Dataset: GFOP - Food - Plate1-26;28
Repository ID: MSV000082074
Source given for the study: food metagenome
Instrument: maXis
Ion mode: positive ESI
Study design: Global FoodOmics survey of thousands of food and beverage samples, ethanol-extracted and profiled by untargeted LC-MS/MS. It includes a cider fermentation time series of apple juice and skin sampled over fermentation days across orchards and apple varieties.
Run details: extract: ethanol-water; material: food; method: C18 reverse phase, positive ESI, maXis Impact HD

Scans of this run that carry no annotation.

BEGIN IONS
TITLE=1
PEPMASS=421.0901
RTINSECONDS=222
347.076 100
158.996 52
219.017 43
332.051 40
177.008 27
98.975 21
201.007 19
321.048 17
348.077 16
237.027 14
185.009 13
203.020 11
403.037 9
85.030 9
END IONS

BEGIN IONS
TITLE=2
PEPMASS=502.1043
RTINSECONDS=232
177.053 100
333.061 51
425.040 42
407.024 38
145.027 37
395.071 25
325.058 25
287.044 20
219.018 18
389.025 18
170.996 16
426.036 15
311.044 15
END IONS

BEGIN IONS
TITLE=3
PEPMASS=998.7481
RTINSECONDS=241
655.186 100
177.055 39
656.192 18
339.111 18
671.153 12
523.149 10
825.205 7
END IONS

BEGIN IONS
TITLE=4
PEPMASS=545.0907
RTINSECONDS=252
347.075 100
369.057 53
439.056 34
421.043 28
348.081 20
403.031 13
370.062 12
545.087 12
440.057 11
332.048 11
385.022 9
331.043 9
424.033 7
523.111 6
END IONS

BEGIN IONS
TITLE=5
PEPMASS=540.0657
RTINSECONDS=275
345.060 100
437.039 40
419.026 31
330.038 20
367.041 17
346.065 16
401.016 11
438.042 9
383.007 7
521.089 5
420.030 5
331.038 4
361.095 4
414.999 3
END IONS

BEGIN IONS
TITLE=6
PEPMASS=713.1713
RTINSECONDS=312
361.092 100
260.068 20
362.096 19
177.055 7
346.070 5
363.099 4
END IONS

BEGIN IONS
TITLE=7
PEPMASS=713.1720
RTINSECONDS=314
361.092 100
362.096 27
260.065 21
177.054 14
363.091 5
END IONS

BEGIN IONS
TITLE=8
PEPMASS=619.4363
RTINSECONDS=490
540.006 100
558.017 43
477.990 36
393.971 21
475.992 21
413.978 17
455.986 14
415.971 13
331.954 11
541.005 7
351.959 7
289.943 6
457.984 5
395.965 4
END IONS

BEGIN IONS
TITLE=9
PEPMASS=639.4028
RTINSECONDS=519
639.402 100
581.361 31
582.363 19
583.364 6
489.300 6
533.325 5
621.382 4
476.290 4
547.327 4
637.126 4
END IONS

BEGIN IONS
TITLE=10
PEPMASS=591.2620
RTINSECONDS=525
591.261 100
589.245 33
588.555 24
532.246 10
531.240 9
533.251 8
589.556 7
589.427 4
END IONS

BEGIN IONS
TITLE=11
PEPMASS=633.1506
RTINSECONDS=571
633.151 100
357.067 16
223.063 11
225.057 7
301.058 7
356.068 6
355.068 6
361.023 5
285.005 5
358.072 5
299.060 5
287.007 4
300.060 4
373.093 3
END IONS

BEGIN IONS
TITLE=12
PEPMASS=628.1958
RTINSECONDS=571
355.069 100
223.062 55
299.060 46
356.069 38
285.008 34
225.044 25
371.101 24
359.028 23
281.049 19
357.067 18
224.062 13
266.995 12
429.086 12
73.047 11
END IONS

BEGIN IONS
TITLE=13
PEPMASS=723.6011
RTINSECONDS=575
723.602 100
END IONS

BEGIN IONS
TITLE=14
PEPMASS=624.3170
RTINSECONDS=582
622.029 100
621.307 17
540.006 10
622.311 8
561.287 5
477.990 4
558.016 3
END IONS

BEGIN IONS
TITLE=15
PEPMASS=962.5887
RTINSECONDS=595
962.590 100
681.345 10
683.358 6
799.536 5
959.573 3
684.368 2
960.561 2
682.364 2
END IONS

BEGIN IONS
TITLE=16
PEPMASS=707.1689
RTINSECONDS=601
707.168 100
355.069 10
357.067 9
223.064 6
301.060 6
356.072 6
361.025 6
299.062 5
373.100 5
358.069 4
225.060 4
359.029 4
431.085 4
300.059 3
END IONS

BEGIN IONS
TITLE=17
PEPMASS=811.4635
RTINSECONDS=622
585.450 100
586.451 35
811.463 22
347.219 11
353.265 8
587.455 7
573.239 5
249.003 5
579.282 3
END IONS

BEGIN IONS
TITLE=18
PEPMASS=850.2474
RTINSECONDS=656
355.070 100
299.063 35
356.071 31
371.100 29
359.031 24
223.063 21
429.090 20
357.067 18
372.101 14
285.009 13
281.051 11
445.122 10
297.079 10
360.031 10
END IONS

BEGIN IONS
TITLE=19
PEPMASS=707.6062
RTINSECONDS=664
707.607 100
705.593 1
705.484 1
END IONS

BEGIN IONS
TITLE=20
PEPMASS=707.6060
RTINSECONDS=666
707.605 100
705.588 14
101.071 2
END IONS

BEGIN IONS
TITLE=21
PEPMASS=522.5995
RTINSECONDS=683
522.598 100
381.335 4
END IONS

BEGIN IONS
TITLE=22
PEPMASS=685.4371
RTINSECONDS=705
685.438 100
END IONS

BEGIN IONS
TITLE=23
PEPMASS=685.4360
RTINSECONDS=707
685.436 100
END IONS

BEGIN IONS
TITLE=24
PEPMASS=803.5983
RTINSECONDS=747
803.594 100
639.547 66
187.035 37
640.554 30
641.555 9
188.038 6
END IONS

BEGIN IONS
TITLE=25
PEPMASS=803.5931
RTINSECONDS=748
803.598 100
639.547 83
187.036 57
640.554 45
641.552 7
205.046 6
188.038 3
END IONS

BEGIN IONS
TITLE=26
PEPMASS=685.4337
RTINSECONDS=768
685.437 100
683.442 5
END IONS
